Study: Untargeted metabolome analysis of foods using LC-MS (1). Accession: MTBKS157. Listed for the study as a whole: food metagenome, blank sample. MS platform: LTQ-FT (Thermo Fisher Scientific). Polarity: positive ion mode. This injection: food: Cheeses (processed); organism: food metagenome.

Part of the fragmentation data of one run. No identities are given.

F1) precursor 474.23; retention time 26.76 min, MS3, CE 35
[165.107,3] [197.987,3] [259.088,18] [276.155,100] [277.165,3] [301.297,4] [302.427,2] [318.319,7] [328.304,8] [329.100,7] [345.119,27] [346.107,17] [355.242,6] [363.111,5] [418.715,3] [429.303,3] [439.383,9] [446.187,53] [446.869,3] [456.217,14] [457.184,63]

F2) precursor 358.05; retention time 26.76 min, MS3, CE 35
[244.998,100] [298.107,5] [312.307,3] [313.146,4] [329.921,18] [340.250,9]

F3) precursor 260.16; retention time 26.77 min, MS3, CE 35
[86.011,4] [130.085,3] [146.940,87] [225.181,13] [226.313,3] [242.113,28] [243.171,100]

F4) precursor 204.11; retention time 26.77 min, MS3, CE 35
[84.061,3] [128.951,43] [141.095,6] [169.183,12] [186.082,100] [187.098,35]

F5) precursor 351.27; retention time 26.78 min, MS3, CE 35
[129.131,59] [129.990,16] [146.956,76] [169.345,14] [186.104,32] [204.191,100] [205.086,7] [223.164,15] [231.164,17] [276.640,28] [288.288,7] [294.359,4] [315.700,16] [316.315,14] [333.460,20]

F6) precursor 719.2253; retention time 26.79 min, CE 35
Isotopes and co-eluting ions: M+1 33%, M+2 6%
[259.232,2] [276.083,7] [318.208,2] [328.129,6] [345.425,5] [346.247,10] [443.194,7] [444.192,7] [457.189,3] [474.209,58] [572.306,14] [586.446,4] [603.281,10] [604.319,3] [621.297,100] [630.276,3] [684.342,16] [701.250,19] [702.413,6]

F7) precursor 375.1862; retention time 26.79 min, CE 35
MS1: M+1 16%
[132.060,3] [244.099,4] [339.152,8] [340.057,12] [357.132,100] [358.112,3]

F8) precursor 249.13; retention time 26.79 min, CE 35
[132.949,2] [150.019,100] [201.179,6] [203.080,16] [230.938,17]

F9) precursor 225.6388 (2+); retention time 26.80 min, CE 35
[71.910,5] [186.181,5] [204.190,51] [219.139,23] [247.101,44] [322.142,3] [351.269,100] [352.355,4]

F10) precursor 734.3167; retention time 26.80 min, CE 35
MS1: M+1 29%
[346.181,6] [358.162,12] [439.018,4] [441.262,3] [457.221,16] [459.414,2] [475.261,11] [504.289,8] [534.371,4] [542.124,4] [552.264,12] [560.296,12] [570.320,71] [588.309,100] [680.304,3] [698.401,5] [699.392,8] [715.604,9] [716.407,12] [717.410,2]

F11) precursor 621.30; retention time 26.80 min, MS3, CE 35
[198.995,2] [202.710,6] [209.175,2] [217.047,12] [231.298,2] [236.053,4] [254.759,4] [259.160,36] [276.082,39] [281.783,3] [283.234,9] [293.642,3] [298.221,10] [299.055,7] [301.168,6] [310.239,3] [318.189,7] [328.240,100] [329.017,3] [345.550,35] [346.194,94] [429.371,4] [446.424,16] [457.293,6] [474.289,50] [521.167,2] [586.215,32] [591.151,4] [603.334,40] [604.422,52]

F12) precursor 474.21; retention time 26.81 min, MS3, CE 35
[165.138,6] [198.230,5] [241.876,3] [258.115,2] [259.136,21] [276.061,100] [301.114,6] [318.281,3] [328.409,7] [329.186,10] [345.263,36] [346.146,6] [355.549,3] [363.142,9] [439.211,8] [446.210,36] [456.289,23] [457.262,29]

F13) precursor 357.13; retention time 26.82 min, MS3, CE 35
[132.076,33] [226.104,31] [294.185,15] [311.071,11] [312.148,3] [321.908,11] [339.108,69] [340.087,100]

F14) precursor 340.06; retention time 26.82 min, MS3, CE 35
[203.463,2] [208.333,7] [294.126,50] [312.203,34] [321.684,100]

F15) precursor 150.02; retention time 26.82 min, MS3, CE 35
[104.024,32] [132.918,100]

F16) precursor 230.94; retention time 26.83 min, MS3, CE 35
[155.126,14] [183.148,49] [203.308,100]

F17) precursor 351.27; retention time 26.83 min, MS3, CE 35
[118.165,2] [120.134,6] [129.100,67] [130.131,53] [147.076,99] [157.017,2] [168.964,5] [177.214,2] [186.169,40] [187.146,5] [204.092,100] [205.100,16] [223.011,13] [288.206,6] [315.349,14] [316.257,17] [333.262,44]

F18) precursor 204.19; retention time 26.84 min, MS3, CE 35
[83.979,6] [129.086,45] [141.066,4] [168.110,2] [169.077,8] [186.169,100] [187.119,24]

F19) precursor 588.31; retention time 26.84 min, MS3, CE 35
[245.174,2] [298.193,8] [310.312,2] [326.308,8] [328.409,3] [346.299,19] [358.197,19] [412.233,3] [428.973,4] [437.229,4] [441.064,7] [455.322,3] [456.981,6] [459.387,3] [534.365,4] [552.376,20] [560.111,4] [570.296,100]

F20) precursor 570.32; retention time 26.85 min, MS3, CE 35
[298.469,17] [308.391,16] [346.240,6] [439.034,8] [457.275,79] [542.245,16] [552.286,100]

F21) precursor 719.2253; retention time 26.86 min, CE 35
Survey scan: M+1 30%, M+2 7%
[259.036,4] [276.148,8] [328.171,6] [345.364,6] [346.167,17] [443.202,5] [444.053,6] [474.171,47] [520.421,3] [572.160,11] [586.467,4] [603.264,14] [604.404,5] [621.319,100] [684.333,17] [700.552,3] [701.285,10] [702.283,9]

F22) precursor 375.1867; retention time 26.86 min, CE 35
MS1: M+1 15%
[132.020,3] [225.992,3] [244.161,4] [339.113,9] [340.114,10] [357.114,100] [358.103,3]

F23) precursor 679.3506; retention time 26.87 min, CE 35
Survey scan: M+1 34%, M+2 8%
[244.077,9] [249.227,3] [266.184,11] [288.251,2] [323.275,7] [390.715,4] [401.300,3] [408.356,13] [418.809,8] [436.358,100] [505.252,3] [524.311,2] [533.344,3] [542.409,8] [644.380,11] [661.416,13] [662.466,12]

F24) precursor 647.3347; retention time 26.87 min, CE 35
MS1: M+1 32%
[196.024,2] [200.115,2] [231.054,3] [282.987,2] [318.359,5] [347.077,5] [348.321,4] [395.359,3] [401.289,2] [411.325,8] [412.259,8] [413.506,3] [429.219,8] [430.400,18] [431.279,9] [448.140,14] [449.289,36] [455.439,4] [481.694,5] [482.502,8] [483.266,2] [498.185,4] [499.311,17] [500.421,3] [516.325,27] [517.297,29] [559.177,2] [577.362,4] [594.653,8] [595.572,6] [611.324,3] [612.352,20] [613.434,13] [629.638,27] [630.434,100] [631.278,8]

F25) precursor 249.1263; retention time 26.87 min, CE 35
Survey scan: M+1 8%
[150.030,100] [201.149,5] [203.162,15] [231.031,17]

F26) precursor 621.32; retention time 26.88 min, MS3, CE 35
[217.000,11] [241.021,4] [259.043,23] [263.878,2] [276.150,27] [277.173,3] [282.183,7] [283.081,5] [298.068,8] [299.136,4] [300.287,11] [310.256,10] [318.029,3] [328.141,76] [345.288,13] [346.199,100] [364.318,3] [437.230,2] [439.279,8] [456.491,6] [457.259,4] [474.249,39] [585.526,7] [586.371,24] [603.469,22] [604.468,28]

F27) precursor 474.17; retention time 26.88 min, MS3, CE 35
[185.962,2] [198.125,6] [259.109,36] [276.100,100] [277.415,12] [294.066,3] [318.252,12] [327.271,8] [345.111,9] [346.333,31] [355.121,8] [429.582,5] [439.270,18] [445.941,40] [446.566,42] [456.456,23] [457.321,46]

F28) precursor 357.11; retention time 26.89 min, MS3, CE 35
[131.964,24] [226.038,27] [294.080,9] [311.034,12] [312.055,2] [321.594,15] [322.225,9] [339.095,59] [340.151,100]

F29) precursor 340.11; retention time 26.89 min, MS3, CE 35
[294.184,100] [311.980,17] [319.388,3] [321.738,81]

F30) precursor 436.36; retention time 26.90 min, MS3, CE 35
[169.047,2] [248.012,3] [249.068,16] [266.129,28] [271.015,4] [282.361,4] [299.257,26] [305.321,24] [323.234,26] [330.161,2] [390.423,7] [391.406,18] [401.253,11] [408.308,100] [418.247,27] [419.397,50]

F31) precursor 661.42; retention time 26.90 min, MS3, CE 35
[244.033,8] [287.210,10] [288.378,12] [293.596,7] [305.290,16] [333.886,3] [357.011,2] [366.261,4] [408.559,21] [419.283,4] [436.457,14] [487.249,6] [488.624,4] [533.230,6] [578.589,10] [616.291,3] [626.773,13] [627.618,7] [643.395,13] [644.419,100]

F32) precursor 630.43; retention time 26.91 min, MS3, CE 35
[201.091,5] [266.062,7] [267.368,4] [269.062,5] [284.108,4] [286.028,5] [299.056,5] [300.217,3] [302.347,4] [312.359,4] [329.893,13] [342.000,5] [347.553,7] [371.195,4] [378.005,6] [387.173,3] [388.240,7] [400.028,4] [412.263,14] [413.323,16] [430.261,35] [431.378,64] [480.464,8] [481.318,21] [482.183,6] [484.335,4] [498.474,5] [499.372,25] [569.609,5] [577.532,5] [586.594,8] [594.829,3] [595.432,25] [596.274,5] [612.427,100] [613.453,57]

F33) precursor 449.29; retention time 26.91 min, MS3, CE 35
[190.203,11] [230.012,49] [231.229,100] [318.279,52] [362.025,20] [372.330,38] [378.105,5] [400.010,19] [413.465,17] [431.243,17]

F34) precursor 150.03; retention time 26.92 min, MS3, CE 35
[103.908,28] [132.911,100]

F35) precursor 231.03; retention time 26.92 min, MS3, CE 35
[120.033,3] [181.047,5] [183.084,13] [189.761,8] [203.024,100] [208.212,3]

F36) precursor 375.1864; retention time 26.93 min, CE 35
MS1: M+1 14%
[131.998,2] [226.071,3] [244.028,5] [339.133,8] [340.138,11] [357.119,100] [358.140,3]

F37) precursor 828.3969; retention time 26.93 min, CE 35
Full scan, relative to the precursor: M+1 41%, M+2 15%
[364.220,4] [430.368,2] [448.290,2] [576.385,4] [594.324,12] [691.490,6] [810.461,100]

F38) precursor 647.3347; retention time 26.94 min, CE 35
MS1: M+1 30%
[200.165,2] [230.098,2] [330.311,2] [347.231,3] [348.183,2] [394.234,3] [395.225,3] [411.361,10] [412.249,12] [413.294,2] [429.191,11] [430.238,14] [431.264,8] [448.246,17] [449.332,24] [481.437,4] [482.316,5] [498.249,10] [499.289,17] [516.180,16] [517.295,32] [594.409,2] [595.211,2] [611.393,6] [612.379,17] [613.368,9] [629.393,38] [630.382,100] [631.435,8]

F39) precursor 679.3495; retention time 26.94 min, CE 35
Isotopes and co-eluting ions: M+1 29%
[244.142,10] [249.032,4] [266.101,8] [299.208,3] [305.336,5] [323.249,5] [408.368,15] [418.248,4] [419.226,3] [436.252,100] [524.242,2] [533.599,3] [542.426,14] [644.371,9] [661.254,8] [662.451,14]

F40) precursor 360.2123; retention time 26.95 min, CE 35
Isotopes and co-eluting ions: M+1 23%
[147.929,10] [185.053,15] [213.016,100] [350.810,3]
